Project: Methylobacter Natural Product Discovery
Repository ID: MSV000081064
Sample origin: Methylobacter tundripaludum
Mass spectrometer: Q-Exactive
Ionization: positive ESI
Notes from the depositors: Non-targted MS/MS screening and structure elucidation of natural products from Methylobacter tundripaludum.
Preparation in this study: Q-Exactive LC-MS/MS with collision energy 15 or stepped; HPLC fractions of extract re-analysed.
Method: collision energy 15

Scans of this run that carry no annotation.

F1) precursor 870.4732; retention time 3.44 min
853.447   1.00
558.257   0.72
754.378   0.60
313.223   0.49
257.125   0.17
430.198   0.16
302.138   0.13
569.341   0.13
447.224   0.08
726.383   0.07
836.420   0.06
825.452   0.06
296.197   0.06
296.124   0.06
424.256   0.05
552.315   0.05
168.066   0.05
737.352   0.05
424.183   0.05
655.310   0.04
197.129   0.04
541.230   0.04
441.282   0.04
540.246   0.04
284.128   0.03
835.437   0.02
407.157   0.02

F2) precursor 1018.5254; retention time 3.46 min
853.447   1.00
461.277   0.77
558.257   0.58
754.378   0.57
717.394   0.17
257.125   0.13
430.198   0.12
302.139   0.09
447.224   0.08
726.383   0.07
836.420   0.07
699.384   0.06
1000.515   0.06
737.352   0.06
589.336   0.06
825.453   0.05
1018.526   0.05
655.310   0.05
296.197   0.04
296.124   0.04
168.066   0.03
540.246   0.03
541.230   0.03
424.256   0.03
552.315   0.02
424.183   0.02
197.129   0.02
571.325   0.02
835.437   0.02
682.356   0.02

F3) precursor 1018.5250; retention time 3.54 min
853.447   1.00
461.276   0.90
558.257   0.65
754.378   0.56
717.394   0.19
257.124   0.15
430.198   0.13
302.138   0.10
726.383   0.09
447.224   0.07
589.336   0.07
1000.515   0.06
836.420   0.06
296.196   0.06
655.310   0.05
825.451   0.05
552.314   0.05
1018.522   0.05
699.383   0.05
737.351   0.05
168.066   0.05
541.229   0.04
296.124   0.04
445.281   0.04
197.129   0.03
424.255   0.03
424.183   0.03
540.245   0.03
869.441   0.03
571.325   0.02
265.155   0.02
284.128   0.02
407.157   0.02
535.288   0.02

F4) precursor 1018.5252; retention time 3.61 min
853.447   1.00
461.276   0.86
558.257   0.59
754.378   0.53
717.394   0.18
257.125   0.13
430.198   0.12
302.138   0.10
825.452   0.08
836.419   0.08
726.383   0.08
447.224   0.06
699.383   0.05
589.335   0.05
737.351   0.05
296.196   0.05
1000.514   0.04
296.124   0.04
168.066   0.04
540.245   0.04
655.309   0.04
1018.524   0.04
571.324   0.04
552.314   0.03
424.183   0.03
197.128   0.03
424.256   0.02
265.154   0.02
284.128   0.02
325.187   0.02

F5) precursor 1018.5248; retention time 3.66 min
853.447   1.00
461.276   0.86
558.257   0.62
754.378   0.52
717.394   0.18
257.124   0.15
430.198   0.14
302.138   0.11
447.224   0.07
726.383   0.07
296.196   0.06
836.420   0.06
825.451   0.06
1000.515   0.06
699.383   0.06
589.335   0.05
737.351   0.05
655.309   0.05
552.314   0.04
168.066   0.04
540.245   0.04
424.183   0.04
296.124   0.04
424.256   0.04
541.230   0.03
1018.525   0.03
197.129   0.03
284.128   0.02
571.324   0.02
682.356   0.02
535.288   0.02

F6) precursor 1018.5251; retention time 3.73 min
853.447   1.00
461.276   0.95
558.257   0.62
754.378   0.53
717.394   0.17
257.124   0.15
430.198   0.14
302.138   0.11
726.383   0.08
447.224   0.07
825.451   0.06
1000.515   0.06
836.420   0.06
655.310   0.06
296.196   0.06
589.335   0.05
737.351   0.05
168.066   0.04
552.314   0.04
197.129   0.04
540.246   0.04
699.383   0.04
424.183   0.04
424.256   0.04
541.230   0.03
265.155   0.03
284.128   0.03
296.124   0.03
571.325   0.03
1018.526   0.03

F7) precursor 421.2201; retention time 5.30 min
421.220   1.00
339.158   0.11
321.144   0.04
357.173   0.01
146.982   0.01

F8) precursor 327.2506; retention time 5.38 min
327.251   1.00
286.310   0.04
310.310   0.03
95.016   0.02
286.217   0.01
118.032   0.01
133.086   0.01
309.261   0.01

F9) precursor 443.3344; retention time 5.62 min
443.335   1.00
402.307   0.01
402.269   0.01

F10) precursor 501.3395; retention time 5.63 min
501.340   1.00
232.130   0.01
460.274   0.01
373.233   0.01
450.331   0.01

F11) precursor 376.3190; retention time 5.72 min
376.319   1.00
335.162   0.07
335.219   0.06
335.240   0.02
335.183   0.01
348.335   0.01
335.294   0.01
335.283   0.01
358.320   0.01
335.126   0.01
335.256   0.01
335.312   0.01

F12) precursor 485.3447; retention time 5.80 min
485.345   1.00
485.287   0.04
485.253   0.04
485.432   0.02
